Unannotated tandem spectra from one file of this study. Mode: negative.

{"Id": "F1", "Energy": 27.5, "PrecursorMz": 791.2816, "peaks": [[99.9259,7],[116.9287,100]]}

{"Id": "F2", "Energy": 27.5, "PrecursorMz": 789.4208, "peaks": [[61.9884,100],[78.9594,12],[92.1013,24],[102.9759,6],[111.9710,6],[116.9285,7],[125.1478,6],[152.9955,10],[179.8928,9],[616.8937,8]]}

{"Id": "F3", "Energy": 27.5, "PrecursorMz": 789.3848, "peaks": [[59.0139,67],[61.9884,100],[71.0138,53],[104.0013,41],[125.0459,49],[134.0076,36],[162.9826,45],[207.1026,50],[209.1198,56],[257.7282,40],[389.8689,47],[753.4164,71],[789.3842,55]]}

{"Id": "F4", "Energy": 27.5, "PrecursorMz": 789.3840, "peaks": [[61.9885,6],[78.9593,6],[209.1186,100],[227.1292,13],[253.0941,10],[276.2998,5],[307.1924,12],[415.2216,5],[450.5446,6],[467.0908,7],[487.3429,86],[488.3489,23],[665.9338,7],[770.3893,8],[789.3858,21]]}

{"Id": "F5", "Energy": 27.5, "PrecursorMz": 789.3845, "peaks": [[59.0139,15],[61.9884,14],[96.9601,29],[197.1179,9],[207.1025,31],[209.1190,89],[225.1143,17],[227.1302,12],[253.0926,12],[289.1824,30],[307.1913,31],[309.2076,32],[487.3452,86],[488.3491,11],[490.9590,9],[552.6108,8],[753.4044,33],[789.3851,100]]}

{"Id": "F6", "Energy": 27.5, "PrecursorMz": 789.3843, "peaks": [[59.0140,10],[61.9883,100],[62.9501,6],[92.1005,19],[209.1184,39],[227.1290,12],[307.1923,15],[487.3453,49],[543.2805,9],[640.3389,8],[721.3008,9]]}

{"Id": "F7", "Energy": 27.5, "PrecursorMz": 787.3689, "peaks": [[61.9885,55],[207.1028,88],[209.1179,94],[225.1140,71],[309.2976,59],[331.2481,67],[355.3495,64],[392.0764,65],[418.8701,63],[421.3690,66],[503.4972,62],[751.3957,100]]}

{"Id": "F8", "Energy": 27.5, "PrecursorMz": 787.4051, "peaks": [[61.9885,48],[78.9592,9],[92.1025,11],[96.9948,8],[152.9957,11],[277.2175,57],[352.1179,8],[455.3533,100],[543.5967,8],[566.2484,10],[719.4034,41]]}

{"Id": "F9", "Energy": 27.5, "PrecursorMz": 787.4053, "peaks": [[61.9884,63],[66.0241,14],[152.9963,26],[212.9179,17],[223.0979,28],[277.2179,73],[296.9554,17],[309.7395,18],[335.6702,19],[455.3551,100],[719.4018,38],[729.8723,20],[732.2924,19]]}

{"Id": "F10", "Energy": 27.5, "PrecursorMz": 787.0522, "peaks": [[59.0139,100],[117.0046,5],[136.9405,5],[159.0150,69],[160.0161,5],[161.0121,5],[178.9506,11],[201.0259,65],[202.0272,13],[203.0240,5],[301.0268,46],[302.0282,11],[303.0242,18],[320.9594,4],[343.0368,11]]}

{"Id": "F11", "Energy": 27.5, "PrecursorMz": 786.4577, "peaks": [[59.0139,11],[78.9591,17],[168.0431,4],[209.1186,28],[277.2176,100],[712.4210,71],[726.4404,7]]}

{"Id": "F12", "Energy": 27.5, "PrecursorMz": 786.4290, "peaks": [[61.9883,100],[116.9286,9],[183.1391,24],[277.2176,36],[723.4345,54]]}

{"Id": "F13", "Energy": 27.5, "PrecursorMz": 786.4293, "peaks": [[61.9884,100],[183.1392,46],[209.1185,4],[277.2179,16],[723.4338,48]]}

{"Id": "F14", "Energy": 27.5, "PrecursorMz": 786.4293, "peaks": [[61.9884,100],[277.2184,5]]}

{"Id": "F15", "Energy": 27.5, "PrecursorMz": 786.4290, "peaks": [[61.9884,100],[209.1188,12],[227.1294,5],[277.2175,10]]}

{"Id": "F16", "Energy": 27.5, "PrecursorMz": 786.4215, "peaks": [[61.9884,9],[209.1186,60],[227.1289,9],[235.0826,7],[253.0937,8],[277.2175,100],[513.3064,6]]}

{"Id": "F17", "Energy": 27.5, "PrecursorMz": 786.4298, "peaks": [[61.9884,100],[183.1393,45],[277.2180,15],[723.4346,46]]}

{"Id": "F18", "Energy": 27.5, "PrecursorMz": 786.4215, "peaks": [[61.9884,7],[209.1188,100],[227.1292,16],[253.0935,7],[277.2175,57],[445.2094,8]]}

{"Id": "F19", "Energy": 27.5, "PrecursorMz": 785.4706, "peaks": [[59.0138,19],[169.1231,6],[197.1187,100],[277.2174,60],[433.2070,10]]}

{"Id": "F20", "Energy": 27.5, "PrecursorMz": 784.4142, "peaks": [[61.9884,100]]}

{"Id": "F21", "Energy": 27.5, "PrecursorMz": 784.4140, "peaks": [[61.9884,100]]}

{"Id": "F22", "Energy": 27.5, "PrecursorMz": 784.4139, "peaks": [[61.9884,100]]}

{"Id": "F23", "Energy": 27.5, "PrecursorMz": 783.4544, "peaks": [[59.0138,5],[83.0503,4],[209.1187,65],[227.1291,8],[235.0823,4],[253.0932,7],[277.2176,100]]}

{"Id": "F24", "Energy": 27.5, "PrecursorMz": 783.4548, "peaks": [[83.0503,5],[163.1134,5],[209.1187,100],[227.1293,14],[253.0931,7],[277.2175,62]]}

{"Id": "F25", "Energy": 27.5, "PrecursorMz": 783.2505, "peaks": [[59.0139,89],[68.9982,5],[96.9932,14],[116.9286,53],[209.1183,9],[277.2168,13],[481.1534,41],[495.1688,14],[540.1656,4],[555.1894,22],[572.1548,28],[641.2306,33],[701.2484,100]]}

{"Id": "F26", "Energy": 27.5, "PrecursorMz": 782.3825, "peaks": [[61.9884,100]]}

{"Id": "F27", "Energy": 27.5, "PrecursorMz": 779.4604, "peaks": [[59.0139,20],[195.1394,5],[205.1234,7],[223.1343,47],[235.0824,4],[253.0926,7],[277.2177,100]]}

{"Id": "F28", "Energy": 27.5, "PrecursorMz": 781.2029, "peaks": [[78.9590,43],[96.9602,51],[96.9697,100],[439.0861,26]]}

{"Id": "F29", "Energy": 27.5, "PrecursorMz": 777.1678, "peaks": [[108.0218,100],[109.0298,18],[121.0297,7],[152.0117,60],[153.0195,19],[191.0568,4],[419.0992,72]]}

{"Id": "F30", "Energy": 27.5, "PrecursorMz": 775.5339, "peaks": [[61.9883,100]]}

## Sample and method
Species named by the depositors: Prunus persica
Instrument: Q Exactive
Data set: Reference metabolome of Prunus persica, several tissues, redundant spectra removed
